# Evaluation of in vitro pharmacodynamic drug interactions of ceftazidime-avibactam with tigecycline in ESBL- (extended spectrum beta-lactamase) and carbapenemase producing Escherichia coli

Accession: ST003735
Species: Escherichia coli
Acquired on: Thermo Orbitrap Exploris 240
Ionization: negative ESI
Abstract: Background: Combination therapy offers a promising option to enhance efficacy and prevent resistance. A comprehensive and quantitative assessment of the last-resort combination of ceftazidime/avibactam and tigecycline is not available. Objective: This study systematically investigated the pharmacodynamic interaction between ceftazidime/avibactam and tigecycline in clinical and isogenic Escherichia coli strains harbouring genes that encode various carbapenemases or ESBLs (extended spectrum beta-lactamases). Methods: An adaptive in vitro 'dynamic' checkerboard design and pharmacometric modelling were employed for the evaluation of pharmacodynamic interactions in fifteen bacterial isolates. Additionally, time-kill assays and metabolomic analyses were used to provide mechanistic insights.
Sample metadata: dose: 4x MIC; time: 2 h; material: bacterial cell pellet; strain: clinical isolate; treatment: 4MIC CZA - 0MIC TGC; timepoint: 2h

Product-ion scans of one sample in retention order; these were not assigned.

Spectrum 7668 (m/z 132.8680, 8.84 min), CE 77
strong (>30%): 132.8680
weak (<5%): 45.0042 82.5063 119.9534

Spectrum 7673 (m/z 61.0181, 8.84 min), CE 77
strong (>30%): 61.0182

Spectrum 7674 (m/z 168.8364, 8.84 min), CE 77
strong (>30%): 168.8363
medium (5-30%): 74.3460 80.2265

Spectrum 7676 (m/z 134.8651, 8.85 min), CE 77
strong (>30%): 134.8656
weak (<5%): 75.9497 79.8861

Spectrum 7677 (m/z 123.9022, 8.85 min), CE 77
strong (>30%): 123.9024
medium (5-30%): 45.1992 50.4901 60.8748 68.1159 82.6693 119.9237

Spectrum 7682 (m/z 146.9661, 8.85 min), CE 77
strong (>30%): 61.9884
weak (<5%): 45.9935

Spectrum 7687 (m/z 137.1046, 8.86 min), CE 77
strong (>30%): 137.1045
medium (5-30%): 112.6462

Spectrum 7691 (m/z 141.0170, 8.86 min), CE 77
strong (>30%): 59.0139

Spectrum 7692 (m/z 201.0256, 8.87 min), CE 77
strong (>30%): 59.0139
medium (5-30%): 201.0249
weak (<5%): 142.8854 157.0358

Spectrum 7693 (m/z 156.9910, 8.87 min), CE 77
strong (>30%): 59.0139
weak (<5%): 65.0050 148.9044

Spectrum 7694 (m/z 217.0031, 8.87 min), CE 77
strong (>30%): 59.0139 174.9926
medium (5-30%): 217.0038
weak (<5%): 55.5815 101.6746 126.5741

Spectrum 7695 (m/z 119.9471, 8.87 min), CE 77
strong (>30%): 61.9884
medium (5-30%): 44.7715 45.9937

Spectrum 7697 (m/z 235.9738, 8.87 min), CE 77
strong (>30%): 59.0139
medium (5-30%): 51.5433 153.8225 178.2409 199.7019

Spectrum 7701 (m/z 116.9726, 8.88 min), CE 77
strong (>30%): 59.0139 72.8907 73.0296 99.9264

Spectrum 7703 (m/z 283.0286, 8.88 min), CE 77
strong (>30%): 59.0138 201.0256
medium (5-30%): 88.9079 274.1258

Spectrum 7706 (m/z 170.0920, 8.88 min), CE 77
strong (>30%): 40.4377 40.4403 41.4460 52.2934 60.4703 84.3566 125.3141 133.6705 153.0659

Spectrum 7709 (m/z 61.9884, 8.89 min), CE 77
strong (>30%): 61.9885
medium (5-30%): 45.9935

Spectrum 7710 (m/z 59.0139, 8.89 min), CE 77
strong (>30%): 59.0139
medium (5-30%): 53.9528

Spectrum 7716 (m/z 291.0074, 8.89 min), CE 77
strong (>30%): 59.0139 127.0014
medium (5-30%): 141.0173
weak (<5%): 99.0176 108.0524

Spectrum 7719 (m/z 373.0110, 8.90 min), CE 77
strong (>30%): 59.0139 127.0014 141.0172

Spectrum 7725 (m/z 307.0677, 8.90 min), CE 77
strong (>30%): 59.0139 61.0183
medium (5-30%): 60.0173 65.8871 141.0172 143.0219 264.9199

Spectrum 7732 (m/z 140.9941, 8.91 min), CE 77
strong (>30%): 59.0139

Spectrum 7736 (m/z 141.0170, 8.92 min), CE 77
strong (>30%): 59.0139

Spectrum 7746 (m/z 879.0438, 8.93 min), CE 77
strong (>30%): 141.0171
medium (5-30%): 223.0201 305.0233
weak (<5%): 387.0243

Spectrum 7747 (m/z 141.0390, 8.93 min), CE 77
strong (>30%): 59.0139

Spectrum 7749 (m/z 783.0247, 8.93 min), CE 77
strong (>30%): 127.0014 141.0170
medium (5-30%): 209.0047 223.0198 291.0081 305.0222
weak (<5%): 140.9964

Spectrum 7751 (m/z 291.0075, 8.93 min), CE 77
strong (>30%): 59.0140 60.0174 127.0014 128.0052 142.0211
medium (5-30%): 63.9184 73.0465

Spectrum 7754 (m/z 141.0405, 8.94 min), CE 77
strong (>30%): 59.0139

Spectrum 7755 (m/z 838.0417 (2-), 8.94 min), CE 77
strong (>30%): 212.3304 271.3177 349.5578 387.0282

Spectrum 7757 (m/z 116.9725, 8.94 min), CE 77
strong (>30%): 59.0139
medium (5-30%): 73.0298 86.0173

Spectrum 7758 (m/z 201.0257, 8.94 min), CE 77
strong (>30%): 59.0139
weak (<5%): 60.0138 68.8922 157.0372

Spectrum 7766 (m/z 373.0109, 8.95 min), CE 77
strong (>30%): 59.0139 127.0014 141.0171

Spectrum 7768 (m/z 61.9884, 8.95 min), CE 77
strong (>30%): 61.9884
medium (5-30%): 45.9935
weak (<5%): 55.9741

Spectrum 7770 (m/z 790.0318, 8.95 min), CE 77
strong (>30%): 120.5077 122.0369 150.3498 269.4336 381.0683

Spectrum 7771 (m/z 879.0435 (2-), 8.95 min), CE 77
strong (>30%): 223.0200 305.0231 306.0258
medium (5-30%): 180.0463 223.0457 224.0231 256.7119 267.1771 387.0266 388.0306 431.2839 741.4911 1149.4297 1333.8182

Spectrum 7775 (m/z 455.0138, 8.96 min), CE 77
strong (>30%): 59.0139 127.0014 141.0171
weak (<5%): 209.0052

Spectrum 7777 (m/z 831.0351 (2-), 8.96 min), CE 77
strong (>30%): 186.0240 200.4545 305.7318 352.5194 389.9172 462.8740

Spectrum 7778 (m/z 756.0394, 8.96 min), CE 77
strong (>30%): 127.0527 177.2193 218.9561 363.2294 631.4311

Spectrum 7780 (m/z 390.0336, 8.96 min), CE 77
strong (>30%): 59.0139 61.9885
medium (5-30%): 54.0533 60.0173 62.9088 82.8977 102.0599 134.0181 141.0184 142.0203 143.0214 143.9913

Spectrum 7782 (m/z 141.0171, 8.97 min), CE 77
strong (>30%): 59.0139

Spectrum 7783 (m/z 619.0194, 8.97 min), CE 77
strong (>30%): 127.0014 141.0171
medium (5-30%): 209.0049 223.0203
weak (<5%): 291.0084

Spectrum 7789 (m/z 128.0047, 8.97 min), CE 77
strong (>30%): 44.9983 45.9935 46.0016 59.0140 60.0173
medium (5-30%): 60.0207

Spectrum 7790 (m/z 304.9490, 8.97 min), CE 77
strong (>30%): 59.0139 141.0171

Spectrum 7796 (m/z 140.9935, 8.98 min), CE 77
strong (>30%): 59.0139

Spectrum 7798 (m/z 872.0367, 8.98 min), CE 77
strong (>30%): 141.0169
medium (5-30%): 305.0206 559.8590 644.2475

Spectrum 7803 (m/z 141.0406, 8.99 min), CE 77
strong (>30%): 59.0139

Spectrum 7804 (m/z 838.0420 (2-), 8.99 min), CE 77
strong (>30%): 191.9163 223.0200 244.1003 305.0212 487.8929

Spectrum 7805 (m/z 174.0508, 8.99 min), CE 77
strong (>30%): 92.0476
medium (5-30%): 59.0140
weak (<5%): 63.9683 155.9473

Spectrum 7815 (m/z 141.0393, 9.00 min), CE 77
strong (>30%): 59.0139

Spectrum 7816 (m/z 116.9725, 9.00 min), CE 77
strong (>30%): 59.0141
medium (5-30%): 43.1255 53.5625 62.7163 87.8007 113.4284

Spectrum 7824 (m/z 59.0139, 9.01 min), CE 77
strong (>30%): 59.0139

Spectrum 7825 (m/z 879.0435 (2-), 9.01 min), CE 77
strong (>30%): 223.0201 305.0228
medium (5-30%): 387.0258
weak (<5%): 178.5836 222.9434 222.9921 304.1472 304.9779 469.0269 748.7374 801.4022 910.6172 1110.4994 1523.6482

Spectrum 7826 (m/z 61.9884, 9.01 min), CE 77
strong (>30%): 61.9885
medium (5-30%): 45.9935

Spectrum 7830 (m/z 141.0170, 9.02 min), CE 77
strong (>30%): 59.0139

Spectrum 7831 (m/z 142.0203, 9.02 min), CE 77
strong (>30%): 59.0139 60.0173

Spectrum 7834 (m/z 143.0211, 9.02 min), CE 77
strong (>30%): 59.0139 61.0181
medium (5-30%): 60.0172

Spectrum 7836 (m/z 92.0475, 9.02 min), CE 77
strong (>30%): 92.0476
weak (<5%): 46.0369 55.9753 61.9632

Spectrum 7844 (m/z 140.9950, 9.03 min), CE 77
strong (>30%): 59.0139

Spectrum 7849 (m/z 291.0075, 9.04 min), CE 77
strong (>30%): 59.0139 127.0014
medium (5-30%): 141.0171

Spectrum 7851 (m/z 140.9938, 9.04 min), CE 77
strong (>30%): 59.0139

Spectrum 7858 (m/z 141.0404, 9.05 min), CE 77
strong (>30%): 59.0140

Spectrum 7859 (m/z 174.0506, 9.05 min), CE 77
strong (>30%): 92.0477
medium (5-30%): 59.0139
weak (<5%): 43.8633 52.5454

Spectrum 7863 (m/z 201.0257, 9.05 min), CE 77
strong (>30%): 59.0139
medium (5-30%): 119.0174 157.0364
weak (<5%): 201.0257

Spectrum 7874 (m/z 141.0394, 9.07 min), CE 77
strong (>30%): 59.0139

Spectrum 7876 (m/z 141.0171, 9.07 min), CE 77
strong (>30%): 59.0139

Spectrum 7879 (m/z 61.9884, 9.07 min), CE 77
strong (>30%): 61.9885
medium (5-30%): 45.9935

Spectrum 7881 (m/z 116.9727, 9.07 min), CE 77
strong (>30%): 59.0141 75.1555
medium (5-30%): 41.4024 46.0694 85.2766 89.1319

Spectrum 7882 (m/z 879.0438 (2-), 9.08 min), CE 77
strong (>30%): 223.0200 305.0234 387.0271
medium (5-30%): 200.7460 253.2207 804.5997 1458.5990

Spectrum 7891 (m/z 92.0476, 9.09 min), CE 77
strong (>30%): 92.0477
medium (5-30%): 53.8298 58.5094 65.0149 67.2493

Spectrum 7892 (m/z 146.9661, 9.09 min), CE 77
strong (>30%): 61.9884
weak (<5%): 45.7050 62.4481 73.0373 93.6573 144.1677

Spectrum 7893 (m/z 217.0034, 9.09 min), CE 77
strong (>30%): 59.0139
medium (5-30%): 127.0842 174.9928 217.0038
weak (<5%): 139.9151

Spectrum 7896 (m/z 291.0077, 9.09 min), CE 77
strong (>30%): 59.0139 127.0013
medium (5-30%): 141.0175

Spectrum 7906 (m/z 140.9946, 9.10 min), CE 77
strong (>30%): 59.0139

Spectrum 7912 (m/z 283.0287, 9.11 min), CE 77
strong (>30%): 59.0139 201.0258
medium (5-30%): 181.9921 215.7916

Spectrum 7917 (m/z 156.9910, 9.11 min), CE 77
strong (>30%): 59.0139
medium (5-30%): 56.0596 112.9226

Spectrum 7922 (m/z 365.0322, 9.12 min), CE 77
strong (>30%): 59.0139 201.0247
medium (5-30%): 56.8988 66.0819

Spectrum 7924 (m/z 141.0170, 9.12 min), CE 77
strong (>30%): 59.0140

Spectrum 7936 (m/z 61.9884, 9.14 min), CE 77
strong (>30%): 61.9885
medium (5-30%): 45.9935

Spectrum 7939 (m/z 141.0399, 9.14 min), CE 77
strong (>30%): 59.0139

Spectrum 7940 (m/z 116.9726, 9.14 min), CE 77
strong (>30%): 45.0559 55.8971 59.0140 73.0298

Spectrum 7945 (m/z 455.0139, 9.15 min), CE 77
strong (>30%): 59.0139 127.0014 141.0174
medium (5-30%): 61.0432

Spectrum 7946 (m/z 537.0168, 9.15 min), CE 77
strong (>30%): 59.0138 127.0014 141.0170
medium (5-30%): 79.1097

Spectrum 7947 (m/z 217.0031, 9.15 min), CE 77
strong (>30%): 59.0139
medium (5-30%): 174.9929 217.0033
weak (<5%): 49.2632 57.4695 58.2636 58.8606 59.4357 59.7258 84.8233 136.2745 154.7177

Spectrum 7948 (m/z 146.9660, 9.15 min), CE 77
strong (>30%): 61.9884
weak (<5%): 45.9935 79.9425

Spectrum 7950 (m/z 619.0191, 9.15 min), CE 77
strong (>30%): 127.0015 141.0169
medium (5-30%): 83.5864 95.6586 122.2133 410.0162

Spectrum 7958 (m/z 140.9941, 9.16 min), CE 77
strong (>30%): 59.0139

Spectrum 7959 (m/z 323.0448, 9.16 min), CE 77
strong (>30%): 280.9974 299.0087
medium (5-30%): 76.9703 178.9830 236.1442 279.1806 323.0486

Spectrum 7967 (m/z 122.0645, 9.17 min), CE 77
strong (>30%): 76.0316
medium (5-30%): 61.9883 122.0649
weak (<5%): 94.0300 95.0960

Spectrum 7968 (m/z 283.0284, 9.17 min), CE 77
strong (>30%): 59.0138 201.0260
medium (5-30%): 78.9332

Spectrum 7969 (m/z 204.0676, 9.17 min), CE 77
strong (>30%): 76.0315 122.0646
medium (5-30%): 59.0143 66.9322 84.9134 98.0260 183.8537

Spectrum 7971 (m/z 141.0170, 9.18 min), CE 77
strong (>30%): 59.0139
